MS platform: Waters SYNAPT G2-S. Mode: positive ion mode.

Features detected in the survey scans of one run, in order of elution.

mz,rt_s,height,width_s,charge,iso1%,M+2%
339.290,498,3.7e2,6,-,-,-
544.336,499,2.2e3,3,-,-,-
304.300,499,1.4e3,8,-,-,-
428.372,499,1.0e3,7,1,36,-
320.255,499,8.6e2,10,-,-,-
813.444,499,5.5e2,35,-,-,-
457.362,499,5.2e2,8,-,-,-
279.231,502,1.2e3,5,-,-,-
378.261,503,9.4e2,5,-,-,-
349.235,503,4.0e2,9,-,-,-
416.374,504,1.7e3,5,1,16,-
812.441,504,1.4e3,32,-,-,-
703.501,504,4.9e2,7,-,-,-
305.246,504,4.3e2,5,-,-,-
358.368,505,2.5e3,4,-,-,-
614.446,505,2.0e3,3,-,-,-
658.474,505,1.7e3,5,-,-,-
688.474,505,6.1e2,18,-,-,-
385.379,505,6.0e2,6,-,-,-
571.423,506,7.9e2,3,-,-,-
600.466,506,4.7e2,7,1,35,-
227.201,507,4.6e3,4,1,19,-
482.368,507,2.6e3,3,-,-,-
526.394,507,2.1e3,4,-,-,-
355.245,507,1.9e3,3,-,-,-
369.385,507,1.1e3,5,-,-,-
542.426,507,5.3e2,4,-,-,-
314.342,507,3.5e2,6,-,-,-
508.375,508,5.3e3,4,-,-,-
283.224,508,2.8e3,5,-,-,-
228.232,508,2.1e3,6,-,-,-
766.531,508,1.5e3,5,1,53,-
810.558,508,8.8e2,5,-,-,-
498.400,508,7.1e2,6,-,-,-
812.454,508,5.9e2,6,-,-,-
413.262,508,3.7e2,11,-,-,-
597.083,509,3.3e3,4,-,-,-
678.478,509,2.2e3,6,-,-,-
575.101,509,2.2e3,4,-,-,-
722.504,509,1.8e3,4,1,40,-
327.252,509,6.0e2,3,-,-,-
730.492,509,4.8e2,4,-,-,-
686.467,509,4.7e2,8,1,56,-
506.318,509,3.9e2,18,-,-,-
540.381,509,3.6e2,10,-,-,-
634.451,510,2.9e3,4,1,27,-
793.593,510,7.7e2,10,-,-,-
590.426,511,3.5e3,4,1,36,-
313.215,511,1.6e3,7,-,-,-
598.414,511,5.3e2,5,1,39,-
642.437,511,4.9e2,7,1,59,-
329.187,511,3.9e2,7,-,-,-
407.337,511,3.8e2,8,-,-,-
546.399,512,3.6e3,5,1,26,-
502.373,512,3.3e3,5,-,-,-
331.224,512,2.9e3,4,1,16,-
397.295,512,1.0e3,6,-,-,-
485.347,512,7.0e2,5,-,-,-
608.388,512,6.1e2,5,-,-,-
458.348,513,1.8e3,7,1,28,-
268.300,513,1.6e3,4,-,-,-
441.321,513,1.3e3,4,-,-,-
375.251,513,1.3e3,5,-,-,-
391.225,513,8.7e2,4,-,-,-
227.128,513,7.0e2,5,-,-,-
271.154,513,5.9e2,4,-,-,-
347.198,513,5.9e2,4,-,-,-
372.347,513,5.6e2,5,-,-,-
814.558,513,4.8e2,7,-,-,-
291.230,513,4.5e2,9,-,-,-
622.407,514,3.0e3,3,-,-,-
588.362,514,6.6e2,5,-,-,-
793.601,514,6.3e2,10,-,-,-
311.295,515,1.4e3,5,-,-,-
282.279,515,1.1e3,7,-,-,-
366.242,515,9.8e2,4,-,-,-
689.485,515,4.0e2,24,-,-,-
337.277,515,3.7e2,7,-,-,-
309.203,516,1.9e3,5,-,-,-
363.251,518,1.8e3,7,1,29,-
379.224,518,1.2e3,7,1,24,-
369.346,518,1.2e3,4,-,-,-
812.444,518,1.1e3,13,-,-,-
579.291,518,6.1e2,19,-,-,-
312.362,519,8.2e3,5,1,22,-
524.370,519,1.7e3,6,-,-,-
350.268,519,1.6e3,8,-,-,-
428.372,519,1.3e3,5,-,-,-
337.273,519,6.1e2,22,-,-,-
327.101,519,3.7e2,9,-,-,-
468.392,519,3.7e2,11,-,-,-
415.187,519,3.6e2,12,-,-,-
400.378,520,4.1e3,4,1,19,-
592.395,520,1.4e3,4,-,-,-
315.229,520,3.5e2,10,-,-,-
297.240,521,2.4e3,5,-,-,-
776.565,521,7.6e2,7,-,-,-
820.600,521,7.2e2,8,-,-,-
311.126,521,5.3e2,9,-,-,-
776.539,521,4.4e2,20,-,-,-
514.376,521,4.2e2,8,-,-,-
732.544,522,2.8e3,4,-,-,-
228.232,522,1.1e3,3,-,-,-
511.881,522,4.0e2,4,-,-,-
688.519,523,3.2e3,4,1,40,-
571.459,523,7.7e2,6,1,18,-
305.245,523,5.4e2,22,-,-,-
520.394,523,4.0e2,5,2,87,-
810.427,523,3.9e2,29,-,-,-
217.106,523,3.6e2,13,-,-,-
600.468,524,7.4e3,3,1,32,-
527.435,524,8.3e2,6,-,-,-
644.462,524,8.1e2,6,-,-,-
669.503,524,5.7e2,5,-,-,-
473.307,524,5.3e2,37,-,-,-
662.447,524,4.0e2,6,-,-,-
606.413,525,1.6e3,4,-,-,-
672.525,525,1.3e3,6,1,41,-
737.260,525,1.3e3,6,1,37,-
383.364,525,1.2e3,4,-,-,-
644.496,525,9.8e2,6,-,-,-
509.401,525,4.3e2,4,-,-,-
451.361,526,5.5e3,3,-,-,-
495.389,526,2.0e3,3,-,-,-
546.352,526,1.6e3,5,1,42,-
618.418,526,5.5e2,6,-,-,-
703.540,526,3.7e2,10,-,-,-
283.174,526,3.7e2,25,-,-,-
297.240,527,7.3e3,3,1,17,-
424.363,527,5.5e3,3,1,22,-
341.266,527,5.1e3,4,1,22,-
357.240,527,3.1e3,6,-,-,-
151.096,527,2.5e3,4,-,-,-
133.086,527,1.7e3,4,-,-,-
195.122,527,1.3e3,4,-,-,-
445.292,527,1.1e3,3,-,-,-
429.263,527,8.4e2,4,-,-,-
239.148,527,8.1e2,6,-,-,-
177.113,527,7.4e2,6,-,-,-
793.591,528,1.5e3,18,-,-,-
530.368,528,1.0e3,4,-,-,-
818.613,528,4.8e2,11,-,-,-
362.302,529,6.8e2,3,-,-,-
659.518,529,4.2e2,5,-,-,-
429.240,529,4.1e2,22,-,-,-
336.251,530,1.4e3,3,-,-,-
486.342,530,9.0e2,6,-,-,-
646.459,530,4.2e2,19,-,-,-
550.337,530,3.8e2,7,-,-,-
465.377,531,1.1e3,19,-,-,-
367.247,531,8.8e2,3,-,-,-
337.275,531,5.9e2,10,1,37,-
549.917,531,5.5e2,7,-,-,-
886.607,531,4.1e2,8,-,-,-
557.404,531,4.0e2,11,-,-,-
383.219,531,3.6e2,7,-,-,-
842.587,532,5.4e2,6,-,-,-
798.561,532,4.6e2,5,-,-,-
798.548,532,4.0e2,9,-,-,-
754.529,534,1.3e3,5,1,39,-
427.245,534,1.2e3,5,-,-,-
429.262,534,1.1e3,8,-,-,-
443.218,534,1.0e3,6,-,-,-
377.267,534,8.9e2,5,-,-,-
393.240,534,7.4e2,5,-,-,-
663.447,534,4.9e2,5,-,-,-
769.543,534,3.7e2,8,-,-,-
730.566,535,1.3e3,6,1,63,16
710.505,535,7.6e2,6,-,-,-
666.478,535,7.3e2,4,-,-,-
577.338,535,4.8e2,6,-,-,-
470.350,535,3.8e2,15,-,-,-
311.256,536,7.0e3,6,1,12,-
312.259,536,1.4e3,14,-,-,-
327.229,536,1.2e3,7,-,-,-
133.065,536,6.4e2,11,-,-,-
812.573,536,4.7e2,9,-,-,-
878.647,536,4.5e2,4,-,-,-
510.391,537,1.6e3,3,-,-,-
790.588,537,1.4e3,4,-,-,-
724.519,537,1.2e3,6,1,27,-
834.615,537,1.0e3,4,-,-,-
768.542,537,1.0e3,8,-,-,-
636.460,537,5.3e2,6,-,-,-
776.541,537,5.0e2,17,-,-,-
484.252,537,5.0e2,12,-,-,-
622.462,537,4.4e2,5,-,-,-
591.212,537,4.4e2,5,1,55,-
813.580,537,3.9e2,3,-,-,-
746.560,538,1.8e3,6,1,32,-
680.493,538,1.2e3,6,1,42,-
636.468,538,8.0e2,11,-,-,-
592.437,538,6.5e2,3,-,-,-
371.127,538,5.6e2,11,-,-,-
702.536,539,2.9e3,4,1,18,-
703.536,539,8.6e2,4,-,-,-
637.470,539,7.3e2,11,-,-,-
638.388,539,5.5e2,9,1,51,-
301.075,539,5.3e2,33,-,-,-
425.410,539,3.9e2,17,-,-,-
619.443,539,3.8e2,5,-,-,-
658.510,540,3.6e3,4,1,43,-
397.378,540,2.3e3,4,1,22,-
427.245,540,1.1e3,4,-,-,-
466.376,540,4.2e2,7,-,-,-
679.437,540,3.7e2,9,-,-,-
570.456,541,5.0e3,4,1,33,-
256.263,541,4.2e3,6,-,-,-
614.483,541,4.1e3,4,1,35,-
340.393,541,2.2e3,4,1,24,-
578.435,541,1.2e3,7,2,57,-
598.452,541,5.2e2,9,-,-,-
453.259,541,4.7e2,8,-,-,-
526.430,542,6.9e3,4,1,34,8
668.617,542,4.0e3,12,1,49,14
642.477,542,4.1e2,16,-,-,-
391.283,542,3.6e2,7,-,-,-
482.404,543,7.5e3,4,1,24,-
438.378,543,5.4e3,4,1,28,-
465.379,543,2.9e3,5,-,-,-
355.282,543,2.6e3,4,-,-,-
333.300,543,2.3e3,6,-,-,-
171.138,543,1.5e3,7,-,-,-
371.256,543,1.2e3,5,-,-,-
441.260,543,1.1e3,6,-,-,-
601.436,543,9.3e2,22,-,-,-
415.282,543,7.5e2,5,-,-,-
838.661,543,7.3e2,21,-,-,-
443.335,543,6.7e2,5,-,-,-
177.112,543,6.2e2,5,-,-,-
952.727,543,5.9e2,11,-,-,-
738.570,543,5.5e2,11,-,-,-
533.306,543,5.3e2,16,-,-,-
355.152,543,5.2e2,10,-,-,-
809.616,543,4.4e2,5,-,-,-
910.709,543,4.0e2,14,-,-,-
725.255,544,1.6e3,3,-,-,-
908.704,544,1.2e3,19,-,-,-
437.286,544,5.5e2,7,-,-,-
337.105,544,5.5e2,27,-,-,-
459.304,544,4.5e2,6,-,-,-
554.424,544,3.7e2,7,-,-,-
270.279,545,5.7e3,4,-,-,-
788.606,545,1.6e3,6,1,33,-
732.508,545,1.2e3,35,-,-,-
473.265,545,5.0e2,21,-,-,-
882.687,545,4.5e2,23,-,-,-
217.105,545,4.1e2,16,-,-,-
279.093,546,2.2e3,256,-,-,-
282.279,546,1.3e3,4,-,-,-
818.611,546,1.1e3,7,1,79,-
480.329,546,8.2e2,4,-,-,-
350.254,546,5.8e2,40,-,-,-
240.233,546,5.4e2,21,-,-,-
686.498,546,3.9e2,14,-,-,-
789.633,546,3.7e2,11,-,-,-
814.572,548,2.2e3,6,1,37,-
459.178,548,1.6e3,7,-,-,-
415.154,548,1.3e3,8,-,-,-
818.605,548,1.3e3,15,1,66,-
443.206,548,1.3e3,7,-,-,-
395.206,548,1.0e3,26,-,-,-
411.394,548,9.8e2,6,-,-,-
535.251,548,9.0e2,6,-,-,-
495.352,548,8.1e2,39,-,-,-
399.178,548,7.8e2,6,-,-,-
830.544,548,7.3e2,6,1,55,-
909.706,548,7.2e2,21,-,-,-
325.212,548,6.6e2,9,-,-,-
236.168,548,6.6e2,12,-,-,-
601.432,548,6.1e2,8,-,-,-
822.749,548,5.5e2,15,-,-,-
839.661,548,4.9e2,14,-,-,-
451.328,548,4.6e2,14,-,-,-
808.733,548,4.4e2,5,-,-,-
187.127,548,4.3e2,26,-,-,-
383.314,548,4.2e2,17,-,-,-
953.739,548,4.2e2,10,-,-,-
431.126,548,4.1e2,5,-,-,-
841.578,548,3.9e2,20,-,-,-
818.591,548,3.9e2,5,-,-,-
389.095,548,3.6e2,14,-,-,-
445.263,549,9.0e2,25,-,-,-
401.239,549,8.1e2,10,-,-,-
376.318,549,7.9e2,8,-,-,-
171.149,549,7.2e2,41,-,-,-
583.407,549,6.9e2,7,-,-,-
451.303,549,6.6e2,9,-,-,-
399.250,549,6.1e2,10,-,-,-
591.217,549,6.0e2,14,-,-,-
506.321,549,4.7e2,9,-,-,-
313.187,549,4.5e2,5,-,-,-
776.576,549,3.9e2,25,-,-,-
466.373,549,3.7e2,6,-,-,-
815.650,549,3.6e2,10,-,-,-
864.676,550,2.1e3,20,1,48,23
607.456,550,2.1e3,6,2,74,-
521.380,550,1.7e3,31,1,44,-
745.545,550,8.0e2,13,-,-,-
733.543,550,6.6e2,7,-,-,-
473.313,550,6.3e2,10,-,-,-
341.266,550,6.2e2,12,-,-,-
577.334,550,5.9e2,70,-,-,-
357.240,550,5.8e2,8,-,-,-
575.244,550,5.6e2,8,-,-,-
550.413,550,5.0e2,5,-,-,-
583.404,550,4.7e2,57,-,-,-
418.263,550,4.7e2,14,-,-,-
829.669,550,4.6e2,17,-,-,-
457.290,550,4.1e2,26,-,-,-
325.272,551,3.0e3,5,-,-,-
319.284,551,1.3e3,9,1,32,-
458.471,551,1.3e3,3,-,-,-
865.677,551,1.0e3,18,1,47,-
341.245,551,4.7e2,5,-,-,-
421.227,551,4.3e2,13,-,-,-
702.530,552,7.8e2,8,-,-,-
357.147,552,6.6e2,13,-,-,-
575.103,552,5.7e2,16,-,-,-
876.626,552,5.2e2,7,-,-,-
732.541,552,4.8e2,10,-,-,-
393.298,552,4.5e2,27,-,-,-
870.651,552,4.4e2,18,-,-,-
688.521,552,4.1e2,11,-,-,-
363.310,553,2.3e3,10,1,27,-
804.605,553,2.1e3,5,-,-,-
600.469,553,1.4e3,10,1,39,-
503.205,553,9.2e2,7,-,-,-
832.600,553,8.5e2,7,1,49,-
424.282,553,7.6e2,7,-,-,-
489.288,553,6.8e2,44,-,-,-
373.121,553,6.3e2,12,-,-,-
577.443,553,6.1e2,10,-,-,-
173.132,553,5.4e2,6,-,-,-
885.610,553,3.5e2,12,-,-,-
760.578,554,3.0e3,6,1,38,-
512.415,554,3.0e3,8,1,44,9
744.546,554,2.9e3,6,1,32,14
788.574,554,1.4e3,6,-,-,-
638.607,554,1.4e3,10,1,53,-
424.363,554,1.3e3,7,1,34,-
381.275,554,1.2e3,5,-,-,-
451.363,554,9.8e2,8,-,-,-
644.494,554,8.6e2,9,1,52,-
397.250,554,8.2e2,5,-,-,-
551.419,554,7.7e2,7,-,-,-
441.320,554,7.5e2,6,-,-,-
635.282,554,6.4e2,4,-,-,-
380.337,554,6.3e2,14,-,-,-
557.440,554,5.7e2,9,-,-,-
990.697,554,5.6e2,5,-,-,-
575.285,554,5.5e2,8,-,-,-
487.228,554,5.3e2,5,-,-,-
489.281,554,5.1e2,11,-,-,-
788.562,554,5.0e2,11,-,-,-
429.318,554,5.0e2,14,-,-,-
519.178,554,4.7e2,11,-,-,-
819.607,554,4.2e2,38,-,-,-
672.525,555,5.6e3,3,1,40,-
716.550,555,3.2e3,3,1,52,19
656.494,555,3.1e3,8,1,40,-
468.389,555,3.0e3,8,1,35,-
556.441,555,2.8e3,8,1,28,-
700.519,555,2.7e3,8,1,44,-
902.641,555,1.6e3,6,1,57,-
407.336,555,1.5e3,9,1,35,-
846.653,555,1.5e3,4,1,48,-
547.231,555,1.3e3,8,1,30,-
591.256,555,9.5e2,7,-,-,-
633.398,555,8.3e2,5,-,-,-
473.344,555,7.7e2,7,-,-,-
946.669,555,7.5e2,6,-,-,-
533.344,555,7.1e2,6,-,-,-
531.257,555,6.4e2,8,-,-,-
385.292,555,6.3e2,10,-,-,-
545.343,555,6.0e2,6,-,-,-
381.278,555,5.7e2,8,-,-,-
401.266,555,5.3e2,11,-,-,-
495.388,555,5.1e2,11,-,-,-
485.344,555,4.8e2,6,-,-,-
199.181,555,4.2e2,18,-,-,-
577.369,555,4.1e2,16,-,-,-
747.547,555,3.9e2,15,-,-,-
869.693,555,3.6e2,15,-,-,-
628.497,556,7.1e3,3,1,33,-
858.615,556,3.1e3,6,1,47,17
612.467,556,2.2e3,9,1,34,-
283.263,556,1.4e3,6,-,-,-
589.369,556,1.3e3,3,-,-,-
529.371,556,1.2e3,6,-,-,-
568.442,556,9.9e2,6,-,-,-
573.397,556,9.4e2,6,-,-,-
569.444,556,7.1e2,9,-,-,-
489.319,556,6.3e2,9,-,-,-
617.423,556,6.2e2,7,1,38,-
467.203,556,5.6e2,8,-,-,-
792.496,556,5.3e2,7,-,-,-
841.586,556,5.2e2,16,-,-,-
661.448,556,4.5e2,9,-,-,-
563.206,556,4.4e2,8,-,-,-
